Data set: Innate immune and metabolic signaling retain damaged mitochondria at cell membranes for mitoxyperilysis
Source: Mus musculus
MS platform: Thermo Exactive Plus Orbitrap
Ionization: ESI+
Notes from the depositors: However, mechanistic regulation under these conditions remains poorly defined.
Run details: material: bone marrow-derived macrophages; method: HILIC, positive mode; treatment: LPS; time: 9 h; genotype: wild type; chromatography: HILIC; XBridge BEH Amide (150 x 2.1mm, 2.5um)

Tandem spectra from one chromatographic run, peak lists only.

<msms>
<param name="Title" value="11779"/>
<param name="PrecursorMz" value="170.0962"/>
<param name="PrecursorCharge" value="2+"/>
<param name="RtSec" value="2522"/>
<mzs>59.061 68.050 70.065 92.049 93.057 111.092 112.076 128.143 170.096</mzs>
<intensities>17 25 51 84 78 302 18 17 999</intensities>
</msms>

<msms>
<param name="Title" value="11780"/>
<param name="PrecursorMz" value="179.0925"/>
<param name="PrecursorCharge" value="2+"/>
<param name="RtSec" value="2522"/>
<mzs>95.060 120.056 137.082 179.093</mzs>
<intensities>252 43 999 100</intensities>
</msms>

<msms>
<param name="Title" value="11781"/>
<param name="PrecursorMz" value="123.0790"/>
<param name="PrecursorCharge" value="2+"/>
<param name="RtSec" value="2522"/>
<mzs>67.054 79.054 81.070 82.053 93.070 95.049 95.085 105.070 123.080</mzs>
<intensities>96 33 270 157 18 37 129 17 999</intensities>
</msms>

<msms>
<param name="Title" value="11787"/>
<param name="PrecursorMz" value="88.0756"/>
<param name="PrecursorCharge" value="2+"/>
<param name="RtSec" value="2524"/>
<mzs>56.050 60.045 70.065 71.049 72.998 88.076</mzs>
<intensities>12 31 251 26 48 999</intensities>
</msms>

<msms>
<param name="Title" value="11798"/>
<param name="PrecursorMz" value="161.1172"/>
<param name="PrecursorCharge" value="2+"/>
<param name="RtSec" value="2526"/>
<mzs>53.313 55.055 57.070 59.049 61.085 64.193 65.397 74.842 79.408 81.070 81.670 87.044 93.070 105.070 117.070 119.086 123.080 133.065 133.101 143.100 146.699</mzs>
<intensities>49 59 86 57 40 41 45 47 46 60 45 999 64 385 65 730 47 496 410 51 47</intensities>
</msms>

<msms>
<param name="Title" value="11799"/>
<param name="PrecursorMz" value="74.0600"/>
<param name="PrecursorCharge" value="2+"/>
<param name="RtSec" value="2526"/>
<mzs>56.050 57.034 74.060</mzs>
<intensities>93 199 999</intensities>
</msms>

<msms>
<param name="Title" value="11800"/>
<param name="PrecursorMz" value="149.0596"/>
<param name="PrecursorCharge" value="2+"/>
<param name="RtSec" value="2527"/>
<mzs>65.039 67.029 93.070 105.034 107.085 121.028 121.040 121.101 149.060</mzs>
<intensities>49 999 64 390 67 279 60 42 620</intensities>
</msms>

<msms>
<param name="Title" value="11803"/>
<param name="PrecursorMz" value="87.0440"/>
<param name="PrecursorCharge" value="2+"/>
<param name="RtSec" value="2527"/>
<mzs>59.049 59.061 69.034 70.065 87.044</mzs>
<intensities>158 82 77 769 999</intensities>
</msms>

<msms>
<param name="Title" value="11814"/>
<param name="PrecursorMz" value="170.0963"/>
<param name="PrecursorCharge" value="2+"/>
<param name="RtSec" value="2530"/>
<mzs>59.061 68.050 70.065 92.049 93.057 111.092 112.076 170.096</mzs>
<intensities>48 69 124 82 75 808 37 999</intensities>
</msms>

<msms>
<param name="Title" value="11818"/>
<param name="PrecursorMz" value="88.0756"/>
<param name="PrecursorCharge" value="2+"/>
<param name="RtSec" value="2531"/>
<mzs>60.045 70.065 71.049 72.998 88.076</mzs>
<intensities>31 383 26 42 999</intensities>
</msms>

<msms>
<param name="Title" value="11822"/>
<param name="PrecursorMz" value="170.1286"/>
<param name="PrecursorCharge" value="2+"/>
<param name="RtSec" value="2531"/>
<mzs>59.061 68.050 70.065 92.049 93.057 111.092 170.129</mzs>
<intensities>63 83 151 100 110 999 102</intensities>
</msms>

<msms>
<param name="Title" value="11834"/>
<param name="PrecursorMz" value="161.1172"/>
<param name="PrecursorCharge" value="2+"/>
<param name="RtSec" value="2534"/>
<mzs>52.981 54.482 57.070 59.049 59.709 60.849 69.308 70.648 82.537 87.044 101.642 105.070 117.069 119.086 133.065 133.101</mzs>
<intensities>52 60 107 73 52 57 60 55 61 999 60 118 71 414 399 127</intensities>
</msms>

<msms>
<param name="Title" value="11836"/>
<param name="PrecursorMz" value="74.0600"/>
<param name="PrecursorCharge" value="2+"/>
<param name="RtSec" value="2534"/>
<mzs>56.050 57.034 74.060</mzs>
<intensities>59 141 999</intensities>
</msms>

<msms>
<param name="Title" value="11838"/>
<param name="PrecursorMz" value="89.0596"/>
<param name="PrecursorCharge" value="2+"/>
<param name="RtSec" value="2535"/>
<mzs>50.058 51.908 54.398 54.566 58.029 63.838 64.994 65.529 67.543 68.159 72.044 72.081 79.049 89.060 95.510 106.830 107.381</mzs>
<intensities>20 22 23 21 155 20 26 23 23 24 69 43 25 999 28 25 27</intensities>
</msms>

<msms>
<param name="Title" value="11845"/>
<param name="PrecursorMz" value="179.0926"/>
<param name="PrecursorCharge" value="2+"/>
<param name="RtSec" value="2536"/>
<mzs>59.003 59.049 59.060 64.552 67.054 67.982 76.393 81.070 83.848 91.623 93.070 93.632 95.085 100.576 109.065 109.075 109.101 109.109 109.374 111.169 112.367 119.086 120.081 121.065 121.101 123.081 133.101 137.096 138.993 142.462 161.096 161.132 162.092 169.394 190.462 197.129</mzs>
<intensities>149 712 138 138 217 182 154 360 147 275 183 159 356 145 178 157 315 150 141 161 144 627 999 605 187 206 679 714 714 182 970 327 311 160 203 235</intensities>
</msms>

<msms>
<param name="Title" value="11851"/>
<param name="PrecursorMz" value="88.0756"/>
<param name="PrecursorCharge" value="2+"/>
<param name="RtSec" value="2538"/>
<mzs>60.045 70.065 71.049 72.998 88.076</mzs>
<intensities>29 363 23 30 999</intensities>
</msms>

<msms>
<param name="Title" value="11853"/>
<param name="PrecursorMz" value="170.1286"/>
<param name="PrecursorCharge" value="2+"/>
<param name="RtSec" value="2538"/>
<mzs>59.061 68.050 70.065 92.049 93.057 111.092 112.076 170.129</mzs>
<intensities>60 81 151 84 75 999 44 86</intensities>
</msms>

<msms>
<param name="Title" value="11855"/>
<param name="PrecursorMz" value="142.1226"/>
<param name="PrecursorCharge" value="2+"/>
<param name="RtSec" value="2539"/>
<mzs>55.055 57.070 60.045 83.085 97.065 100.112 101.096 142.123</mzs>
<intensities>418 999 158 118 449 63 62 546</intensities>
</msms>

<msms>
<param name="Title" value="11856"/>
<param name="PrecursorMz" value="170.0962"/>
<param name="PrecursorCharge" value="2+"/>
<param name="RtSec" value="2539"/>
<mzs>59.061 68.050 70.065 92.049 93.057 111.092 170.096</mzs>
<intensities>61 61 151 69 85 999 872</intensities>
</msms>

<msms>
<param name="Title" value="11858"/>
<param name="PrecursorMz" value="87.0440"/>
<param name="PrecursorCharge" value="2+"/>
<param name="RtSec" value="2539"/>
<mzs>59.049 69.034 70.065 87.044</mzs>
<intensities>149 93 659 999</intensities>
</msms>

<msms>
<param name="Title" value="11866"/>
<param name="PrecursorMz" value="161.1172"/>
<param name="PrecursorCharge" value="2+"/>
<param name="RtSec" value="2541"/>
<mzs>51.184 53.651 57.070 58.764 61.765 66.542 78.588 79.984 80.332 80.498 84.416 87.044 88.886 97.534 103.992 105.070 107.996 115.339 117.382 119.086 133.065 133.102 163.040</mzs>
<intensities>52 48 107 51 49 52 51 49 65 51 47 999 55 52 53 125 53 58 70 142 147 63 53</intensities>
</msms>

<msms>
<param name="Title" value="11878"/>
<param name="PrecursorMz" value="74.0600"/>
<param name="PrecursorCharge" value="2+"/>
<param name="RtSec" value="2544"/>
<mzs>56.050 57.034 74.060</mzs>
<intensities>81 87 999</intensities>
</msms>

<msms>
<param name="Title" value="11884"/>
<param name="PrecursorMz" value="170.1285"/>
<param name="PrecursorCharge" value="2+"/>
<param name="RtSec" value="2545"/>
<mzs>59.061 68.050 70.065 92.049 93.057 111.092 112.076 170.129</mzs>
<intensities>57 72 151 73 62 999 50 118</intensities>
</msms>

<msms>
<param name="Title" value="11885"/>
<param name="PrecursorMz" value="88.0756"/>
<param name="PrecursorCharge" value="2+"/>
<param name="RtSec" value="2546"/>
<mzs>60.045 70.065 71.049 72.998 88.076</mzs>
<intensities>19 395 32 36 999</intensities>
</msms>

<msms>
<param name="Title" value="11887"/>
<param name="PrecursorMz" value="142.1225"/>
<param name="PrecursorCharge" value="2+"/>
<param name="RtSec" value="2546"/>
<mzs>55.055 57.070 59.061 60.045 69.070 79.054 83.085 97.065 101.096 142.123</mzs>
<intensities>459 999 67 178 96 68 128 571 72 508</intensities>
</msms>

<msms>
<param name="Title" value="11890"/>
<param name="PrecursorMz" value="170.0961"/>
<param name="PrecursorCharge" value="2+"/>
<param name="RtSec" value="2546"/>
<mzs>59.061 68.050 70.065 92.049 93.057 111.092 170.096</mzs>
<intensities>56 77 146 88 55 999 852</intensities>
</msms>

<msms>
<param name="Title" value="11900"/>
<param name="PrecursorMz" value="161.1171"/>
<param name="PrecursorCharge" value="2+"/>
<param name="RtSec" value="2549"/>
<mzs>54.231 57.511 62.525 65.092 67.254 68.158 69.232 78.697 82.441 85.018 87.044 96.119 99.669 102.458 105.070 119.086 125.867 130.614 133.065 133.101 135.126 151.013 171.183 177.479 178.616</mzs>
<intensities>43 43 53 44 50 49 48 54 58 63 999 48 52 51 90 125 59 50 265 138 52 59 65 65 63</intensities>
</msms>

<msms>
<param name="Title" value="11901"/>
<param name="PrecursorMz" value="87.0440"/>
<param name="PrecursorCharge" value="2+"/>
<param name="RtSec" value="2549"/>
<mzs>59.049 69.034 70.065 87.044</mzs>
<intensities>206 39 688 999</intensities>
</msms>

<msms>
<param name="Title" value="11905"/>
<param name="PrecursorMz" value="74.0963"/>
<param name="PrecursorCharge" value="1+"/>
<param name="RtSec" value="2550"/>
<mzs>57.034 74.096</mzs>
<intensities>11 999</intensities>
</msms>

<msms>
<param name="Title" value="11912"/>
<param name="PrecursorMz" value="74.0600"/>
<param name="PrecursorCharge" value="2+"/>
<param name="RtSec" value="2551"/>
<mzs>57.034 74.060</mzs>
<intensities>128 999</intensities>
</msms>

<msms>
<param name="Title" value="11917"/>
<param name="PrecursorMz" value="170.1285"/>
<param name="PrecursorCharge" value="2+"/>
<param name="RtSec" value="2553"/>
<mzs>59.061 68.050 70.065 92.049 93.057 111.092 170.129</mzs>
<intensities>64 74 165 53 60 999 92</intensities>
</msms>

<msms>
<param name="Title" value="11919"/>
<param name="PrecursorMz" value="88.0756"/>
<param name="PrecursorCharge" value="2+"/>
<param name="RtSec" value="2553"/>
<mzs>60.045 70.065 71.049 72.998 88.076</mzs>
<intensities>17 383 22 34 999</intensities>
</msms>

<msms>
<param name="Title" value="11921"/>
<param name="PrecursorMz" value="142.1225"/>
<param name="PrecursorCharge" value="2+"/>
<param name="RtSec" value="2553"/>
<mzs>55.055 57.070 59.061 60.045 69.070 79.054 83.085 97.065 101.096 142.123</mzs>
<intensities>408 999 68 130 133 73 80 645 67 588</intensities>
</msms>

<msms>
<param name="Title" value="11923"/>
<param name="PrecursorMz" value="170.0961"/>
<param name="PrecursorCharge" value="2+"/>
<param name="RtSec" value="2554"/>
<mzs>59.061 68.050 70.065 92.049 93.057 111.092 170.096</mzs>
<intensities>60 87 136 67 65 999 806</intensities>
</msms>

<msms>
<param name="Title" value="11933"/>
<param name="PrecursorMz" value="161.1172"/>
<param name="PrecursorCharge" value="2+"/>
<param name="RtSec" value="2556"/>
<mzs>51.845 52.974 53.167 57.070 59.049 59.522 72.844 81.953 87.044 94.882 96.995 99.816 105.070 116.941 118.121 119.086 133.065 133.101 142.058 150.639 151.725 158.505</mzs>
<intensities>44 46 56 136 58 52 57 68 999 63 59 91 162 84 68 151 132 100 63 77 69 74</intensities>
</msms>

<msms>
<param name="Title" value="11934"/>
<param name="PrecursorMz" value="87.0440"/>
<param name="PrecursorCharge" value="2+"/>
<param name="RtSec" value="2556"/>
<mzs>59.049 69.034 70.065 87.044</mzs>
<intensities>148 67 541 999</intensities>
</msms>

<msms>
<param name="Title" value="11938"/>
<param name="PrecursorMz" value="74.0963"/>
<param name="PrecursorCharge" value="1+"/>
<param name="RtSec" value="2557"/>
<mzs>57.034 74.096</mzs>
<intensities>6 999</intensities>
</msms>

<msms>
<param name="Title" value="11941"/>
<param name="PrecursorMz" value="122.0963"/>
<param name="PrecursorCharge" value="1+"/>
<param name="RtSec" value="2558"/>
<mzs>104.071 122.096</mzs>
<intensities>15 999</intensities>
</msms>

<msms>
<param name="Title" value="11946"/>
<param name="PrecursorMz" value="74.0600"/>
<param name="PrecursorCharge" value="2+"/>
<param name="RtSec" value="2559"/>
<mzs>57.034 74.060</mzs>
<intensities>126 999</intensities>
</msms>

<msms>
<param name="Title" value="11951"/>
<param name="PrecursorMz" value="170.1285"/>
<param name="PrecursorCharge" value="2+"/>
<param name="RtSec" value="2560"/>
<mzs>59.061 68.050 70.065 92.049 93.057 111.092 170.129</mzs>
<intensities>64 74 145 55 43 999 112</intensities>
</msms>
